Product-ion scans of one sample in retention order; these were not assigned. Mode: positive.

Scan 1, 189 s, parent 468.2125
strong (>30%): 468.208
medium (5-30%): 466.266 466.220 465.332 465.240 408.193 344.168 335.163 322.067 310.107 299.137 293.135 284.111 271.167 225.098 212.128 212.093 197.105 185.125 134.062 107.050 98.984

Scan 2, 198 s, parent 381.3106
strong (>30%): 381.314
medium (5-30%): 379.286 379.243 369.177 361.324 343.188 324.155 320.269 277.234 269.085 261.194 251.125 249.113 177.127 170.097 166.088 145.103 145.066 143.106 107.045 98.062 79.057

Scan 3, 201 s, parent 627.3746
strong (>30%): 335.198 210.113 192.102
medium (5-30%): 609.374 607.128 483.255 462.225 385.140 337.200 336.197 211.123 193.110 180.103 168.102 150.088 146.093 132.078 130.086 126.090 122.091 117.068 83.091

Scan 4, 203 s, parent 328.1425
strong (>30%): 328.142 298.133 238.110
medium (5-30%): 311.232 299.137 294.137 293.221 275.128 271.131 269.132 268.121 262.133 254.078 239.122 229.104 208.100 202.098 200.084 196.093 194.084 192.068 147.036

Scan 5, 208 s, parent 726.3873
strong (>30%): 726.386 541.288 344.170
medium (5-30%): 708.369 542.285 476.220 417.195 416.197 345.167 343.167 328.147 315.168 314.160 309.123 291.109 285.158 270.131 263.120 249.103 225.144 211.124 150.092

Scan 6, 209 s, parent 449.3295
strong (>30%): 413.302
medium (5-30%): 447.325 428.269 415.324 414.312 414.274 395.286 281.191 253.194 252.185 251.177 213.169 207.114 197.132 183.115 171.119 168.088 161.132 158.060 157.102 133.100 105.069

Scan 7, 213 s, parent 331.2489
strong (>30%): 295.223 278.221 277.216 277.177 93.068 80.048
medium (5-30%): 296.172 259.169 244.086 237.129 232.046 197.125 189.127 178.109 161.130 154.062 146.111 137.061 122.104 120.038 91.053 83.088

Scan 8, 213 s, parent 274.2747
strong (>30%): 274.272
medium (5-30%): 256.259 243.056 191.007 161.014 151.113 149.094 124.078 106.083
weak (<5%): 255.236 251.109 212.000 195.124 161.138 153.098 148.120 143.087 139.114

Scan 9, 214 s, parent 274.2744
strong (>30%): 274.272
medium (5-30%): 256.143 254.139 239.130 229.995 217.137 210.139 205.025 195.031 193.100 168.044 163.171 121.103 105.055 95.084 88.079

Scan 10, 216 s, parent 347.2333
strong (>30%): 347.230
medium (5-30%): 330.200 328.222 326.117 293.179 256.092 246.060 222.111 221.088 218.077 215.069 176.068 174.083 171.142 171.066 160.074 147.063 143.072 131.071 130.069 129.066 114.096

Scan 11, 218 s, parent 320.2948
strong (>30%): 320.299
medium (5-30%): 137.063 81.053 80.052
weak (<5%): 273.152 271.202 259.037 231.090 187.128 187.057 177.130 168.117 167.084 158.062 149.089 138.056 130.066 124.007 123.043 107.055 93.076 85.065

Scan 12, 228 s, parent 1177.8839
strong (>30%): 357.280
medium (5-30%): 750.570 749.575 375.290 358.285
weak (<5%): 376.293 339.263 201.164 195.137 161.134 135.117

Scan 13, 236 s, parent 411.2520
strong (>30%): 411.250
weak (<5%): 395.283 392.293 374.268 355.158 326.213 317.073 267.084 261.086 251.130 237.162 211.098 199.142 197.141 191.168 179.090 159.116 145.104 143.080 130.078 128.063 121.099

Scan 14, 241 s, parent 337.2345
strong (>30%): 337.237
medium (5-30%): 335.271 335.224 321.247 287.093 286.065 213.119 209.099 205.144 141.074 135.120 97.064 93.062
weak (<5%): 227.173 210.136

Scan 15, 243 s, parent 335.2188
strong (>30%): 335.220
weak (<5%): 333.202 333.150 321.135 321.110 290.197 273.217 265.131 247.216 240.053 209.122 203.054 195.137 195.096 189.039 187.154 163.153 162.961 161.128 151.076 150.016 114.114

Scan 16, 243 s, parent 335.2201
strong (>30%): 335.220
weak (<5%): 312.097 306.690 294.071 279.233 277.201 273.128 267.169 261.164 235.089 223.210 218.028 206.109 189.112 187.142 163.145 162.060 160.119 151.083 140.081 97.098 97.066

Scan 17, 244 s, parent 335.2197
strong (>30%): 335.218
weak (<5%): 333.212 333.168 317.217 307.692 284.118 283.973 277.205 245.184 238.162 236.142 218.099 217.157 198.016 195.141 149.131 148.121 131.077 123.075 116.052 96.093 83.048

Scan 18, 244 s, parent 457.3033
strong (>30%): 457.308
medium (5-30%): 455.333 423.212 420.221 351.199 333.208 312.137 247.202 213.124 201.098 191.178 189.164 177.158 175.156 167.114 161.062 159.111 147.117 147.047 121.110 109.102 108.083

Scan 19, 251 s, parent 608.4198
strong (>30%): 449.261 431.248 357.280
medium (5-30%): 608.421 468.272 467.273 450.258 432.254 421.278 414.235 413.238 412.774 412.271 394.259 358.281 147.114 135.116
weak (<5%): 590.917 403.270 249.185 201.165 149.134

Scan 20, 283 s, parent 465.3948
strong (>30%): 189.126 149.096
medium (5-30%): 411.391 411.359 367.337 289.222 273.227 253.074 203.145 190.128 175.108 174.108 171.118 159.078 148.120 127.069 123.121 95.082
weak (<5%): 290.119 158.068 121.063 81.071

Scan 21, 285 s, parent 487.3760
strong (>30%): 487.370
medium (5-30%): 485.268 457.193 411.210 369.158 349.161 345.198 313.271 253.138 247.207 232.138 229.086 201.170 157.098 150.094 120.042 84.088
weak (<5%): 485.357 370.238 318.229 297.139 147.969

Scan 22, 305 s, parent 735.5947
strong (>30%): 360.296 359.299
medium (5-30%): 341.292 339.244 323.274 304.134 277.216 263.202 259.208 249.175 225.181 209.155 201.164 189.168 177.163 177.125 169.120 165.165 163.143 149.139 136.122 133.061

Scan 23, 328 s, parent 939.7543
strong (>30%): 639.487 357.232 339.223
medium (5-30%): 918.742 784.427 640.495 639.392 635.459 602.358 505.343 503.331 487.343 458.295 457.303 425.344 376.235 375.240 361.228 358.232 345.235 340.227 321.218

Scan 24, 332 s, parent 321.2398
strong (>30%): 321.237
medium (5-30%): 310.699 304.116 262.091 257.136 235.061 217.194 217.149 205.115 193.119 191.107 166.090 165.097 152.887 138.102 137.125 135.115 127.070 123.072 95.085 83.084 83.050

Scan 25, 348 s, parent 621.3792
strong (>30%): 373.277 356.265 355.265
medium (5-30%): 611.306 540.002 374.276 373.325 300.202 259.168 254.208 247.172 245.155 211.144 209.131 199.146 188.156 177.157 161.135 148.117 147.115 145.103 140.070

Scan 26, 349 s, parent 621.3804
strong (>30%): 356.266 355.262 165.089
medium (5-30%): 603.385 540.013 456.019 374.283 373.272 309.947 259.164 246.905 243.942 243.063 239.180 197.136 193.116 175.154 146.106 135.119 131.960 105.069 95.085

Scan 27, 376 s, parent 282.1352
strong (>30%): 252.125 222.117
medium (5-30%): 282.131 264.123 261.175 257.121 243.115 242.131 241.124 221.070 217.119 216.108 214.090 208.102 207.090 206.090 202.074 200.088 188.084 178.058 169.075 160.066

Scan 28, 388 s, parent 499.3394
strong (>30%): 499.336
medium (5-30%): 411.360 325.228 297.259 279.117 273.155 264.204 223.132 222.136 201.079 183.116 182.088 161.120 151.146 149.129 137.078 124.123 89.022
weak (<5%): 478.841 338.202 211.093 193.076

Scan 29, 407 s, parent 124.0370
strong (>30%): 124.038 79.058

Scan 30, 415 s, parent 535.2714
strong (>30%): 535.274 447.221
medium (5-30%): 508.273 507.274 461.243 436.259 435.244 434.251 433.244 432.195 420.233 419.212 417.207 405.209 404.190 403.193 389.177 388.171 374.178 372.095 298.133 99.048

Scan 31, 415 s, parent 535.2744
strong (>30%): 535.270
medium (5-30%): 447.217 419.221 405.202
weak (<5%): 507.270 506.225 483.938 463.273 448.218 447.261 435.255 434.242 433.227 420.230 407.220 406.209 397.381 390.179 389.177 377.180 359.127 95.046

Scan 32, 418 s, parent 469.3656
strong (>30%): 469.360
medium (5-30%): 406.414 385.139 355.146 312.080 309.001 297.118 193.079 140.067 83.048 83.015
weak (<5%): 448.181 425.261

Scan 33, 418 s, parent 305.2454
strong (>30%): 305.243
medium (5-30%): 226.119 123.092 101.060 80.050
weak (<5%): 245.144 243.081

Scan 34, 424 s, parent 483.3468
strong (>30%): 483.340
medium (5-30%): 481.329 481.226 480.318 245.109 228.113 227.100 97.069
weak (<5%): 447.740 423.222 405.067 354.152 343.163 339.220 317.254 295.234 281.873 203.071 185.024 123.022 113.025 82.945

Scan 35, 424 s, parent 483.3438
strong (>30%): 483.343
medium (5-30%): 481.323 481.267 480.329 383.202 381.249 376.976 370.979 339.165 339.134 321.255 295.120 267.081 260.024 253.120 227.112 223.089 216.130 215.175 205.017 123.048 115.074

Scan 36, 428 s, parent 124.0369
strong (>30%): 106.941 105.876 83.067 81.070

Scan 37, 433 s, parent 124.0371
strong (>30%): 124.037
medium (5-30%): 83.066

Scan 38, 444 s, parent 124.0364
strong (>30%): 124.086 124.037
medium (5-30%): 123.083

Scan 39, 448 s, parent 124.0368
strong (>30%): 124.035 97.067 83.058

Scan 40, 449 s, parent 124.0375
strong (>30%): 124.037 116.972 96.059 84.056 83.060

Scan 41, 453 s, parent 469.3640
strong (>30%): 469.360
medium (5-30%): 305.279 186.062 160.077
weak (<5%): 467.423 466.364 466.295 422.227 324.161 263.040 260.021 235.080 222.120 187.031 181.086 178.935 176.092 162.085 160.098 155.071 144.074 132.078

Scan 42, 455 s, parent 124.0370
strong (>30%): 124.041 97.064

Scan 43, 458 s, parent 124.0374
strong (>30%): 124.037 83.061
medium (5-30%): 96.034

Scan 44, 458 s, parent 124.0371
strong (>30%): 124.038
medium (5-30%): 107.058

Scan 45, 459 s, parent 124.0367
strong (>30%): 124.035 83.061

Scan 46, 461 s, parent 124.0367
strong (>30%): 124.037
medium (5-30%): 84.044 83.060

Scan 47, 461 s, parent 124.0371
strong (>30%): 124.036
medium (5-30%): 83.059

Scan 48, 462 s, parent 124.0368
strong (>30%): 124.037
medium (5-30%): 112.040

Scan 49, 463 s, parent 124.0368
strong (>30%): 124.087
medium (5-30%): 124.036 123.080
weak (<5%): 123.965

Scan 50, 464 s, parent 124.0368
strong (>30%): 124.039
medium (5-30%): 95.067 82.065 81.073

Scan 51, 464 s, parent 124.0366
strong (>30%): 124.036
medium (5-30%): 83.021

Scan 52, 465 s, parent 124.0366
strong (>30%): 124.087 124.034
weak (<5%): 124.058 123.090

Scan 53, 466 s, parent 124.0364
strong (>30%): 124.035
medium (5-30%): 83.059

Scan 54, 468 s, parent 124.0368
strong (>30%): 124.036
medium (5-30%): 83.061

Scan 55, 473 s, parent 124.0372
strong (>30%): 124.086
medium (5-30%): 124.038 123.093
weak (<5%): 123.958 123.020

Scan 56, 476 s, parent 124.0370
strong (>30%): 124.038 83.060

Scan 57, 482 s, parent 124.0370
strong (>30%): 124.036
medium (5-30%): 83.061

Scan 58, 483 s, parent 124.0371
strong (>30%): 124.037
medium (5-30%): 83.062

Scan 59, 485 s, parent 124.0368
strong (>30%): 124.087
medium (5-30%): 124.036 123.092
weak (<5%): 123.962 123.116

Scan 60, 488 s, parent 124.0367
strong (>30%): 124.039
medium (5-30%): 86.151

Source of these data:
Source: Homo sapiens
Mass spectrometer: maXis
Material: feces
Clinical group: liver cirrhosis
Extract: methanol-water (1:1)
Method: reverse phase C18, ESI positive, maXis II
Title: twin study
Tags: fecal, NAFLD, twins
